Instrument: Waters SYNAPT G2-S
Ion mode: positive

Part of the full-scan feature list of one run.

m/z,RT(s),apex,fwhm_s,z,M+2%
216.128,694,2.8e2,26,-,-
246.862,695,1.2e3,10,-,-
100.112,695,3.6e2,17,-,-
130.979,696,2.5e2,20,-,-
158.003,698,4.2e2,25,-,-
146.962,698,3.1e2,6,-,-
104.009,700,2.6e2,28,-,-
102.013,700,2.4e2,26,-,-
131.082,702,7.3e2,6,-,-
147.078,702,2.8e2,4,-,-
250.118,703,5.5e2,5,-,-
209.981,705,4.8e2,6,-,-
141.983,705,4.7e2,16,-,-
211.941,705,3.3e2,5,-,-
257.967,705,2.9e2,26,-,-
198.000,707,4.2e2,22,-,-
190.944,707,2.7e2,22,-,-
170.097,708,6.7e2,5,-,-
281.050,708,3.9e2,10,-,-
111.092,708,3.9e2,13,-,-
117.102,708,3.1e2,13,-,-
161.132,708,2.6e2,21,-,-
277.126,709,2.5e2,38,-,-
118.967,712,4.7e2,6,-,-
219.173,719,5.6e2,4,-,-
119.087,719,2.5e2,11,-,-
147.078,719,2.5e2,4,-,-
154.942,723,2.7e2,9,-,-
133.065,724,5.6e2,5,-,-
264.871,728,2.8e2,29,-,-
317.049,733,5.0e2,5,-,-
159.116,735,5.3e2,11,-,-
281.050,735,4.9e2,6,-,-
131.083,735,3.9e2,4,-,-
211.942,738,3.2e2,18,-,-
200.972,744,3.0e2,14,-,-
299.061,746,2.6e2,14,-,-
281.050,752,5.4e2,5,-,-
162.100,752,3.6e2,9,-,-
202.895,754,3.1e2,32,-,-
170.977,755,4.9e2,41,-,-
219.174,757,5.7e2,6,-,-
281.051,757,4.3e2,5,-,-
223.063,757,2.5e2,6,-,-
281.050,763,5.6e2,4,-,-
170.962,764,3.3e2,17,-,-
139.988,765,3.2e2,11,-,-
254.868,767,2.5e2,16,-,-
219.174,768,6.7e2,5,-,-
264.872,771,2.5e2,16,-,-
281.050,774,6.0e2,4,-,-
219.174,774,5.7e2,6,-,-
133.065,774,4.2e2,6,-,-
178.131,774,3.1e2,15,-,-
355.069,774,2.5e2,6,-,-
272.879,777,2.5e2,16,-,-
244.935,778,2.6e2,9,-,-
281.050,779,7.5e2,4,-,-
179.107,779,7.5e2,4,-,-
223.063,779,3.6e2,11,-,-
257.247,779,3.0e2,16,-,-
170.097,790,7.6e2,4,-,-
299.061,790,2.6e2,3,-,-
200.971,795,2.4e2,17,-,-
281.050,796,7.5e2,10,-,-
271.263,796,5.0e2,6,-,-
161.133,796,3.1e2,6,-,-
192.939,799,2.5e2,11,-,-
214.918,799,2.4e2,28,-,-
281.050,801,5.5e2,5,-,-
355.068,801,2.5e2,12,-,-
207.986,804,2.6e2,11,-,-
179.107,807,8.1e2,4,-,-
219.174,807,7.8e2,4,-,-
281.051,807,7.2e2,4,-,-
271.262,807,3.3e2,5,-,-
281.051,818,8.4e2,4,-,-
150.914,821,3.3e2,30,-,-
281.051,823,7.9e2,4,-,-
219.174,823,6.1e2,10,-,-
163.076,823,6.1e2,4,-,-
133.065,823,4.5e2,10,-,-
299.061,823,4.5e2,7,-,-
223.064,823,3.8e2,4,-,-
203.904,824,2.8e2,14,-,-
156.975,826,4.2e2,12,-,-
219.175,828,6.7e2,5,-,-
200.980,832,3.0e2,16,-,-
281.051,834,7.6e2,4,-,-
271.262,834,3.6e2,5,-,-
138.964,837,2.6e2,6,-,-
219.174,840,6.7e2,5,-,-
244.935,843,2.5e2,19,-,-
248.967,844,3.0e2,10,-,-
299.061,845,3.4e2,5,-,-
257.247,846,2.7e2,31,-,-
179.107,851,8.3e2,5,-,-
271.263,851,3.6e2,4,-,-
191.143,851,3.0e2,9,-,-
170.097,857,7.2e2,5,-,-
119.087,857,2.6e2,6,-,-
133.065,862,3.6e2,9,-,-
223.064,862,2.9e2,5,-,-
159.117,867,5.9e2,10,-,-
223.064,867,3.4e2,5,-,-
190.996,871,2.4e2,22,-,-
281.051,878,8.7e2,9,-,-
219.174,878,6.8e2,4,-,-
271.262,878,4.4e2,5,-,-
223.063,878,3.5e2,9,-,-
297.082,878,2.6e2,14,-,-
220.179,878,2.5e2,9,-,-
355.069,878,2.4e2,7,-,-
195.923,881,2.4e2,24,-,-
133.065,884,4.7e2,5,-,-
223.063,889,3.4e2,6,-,-
281.051,895,8.9e2,5,-,-
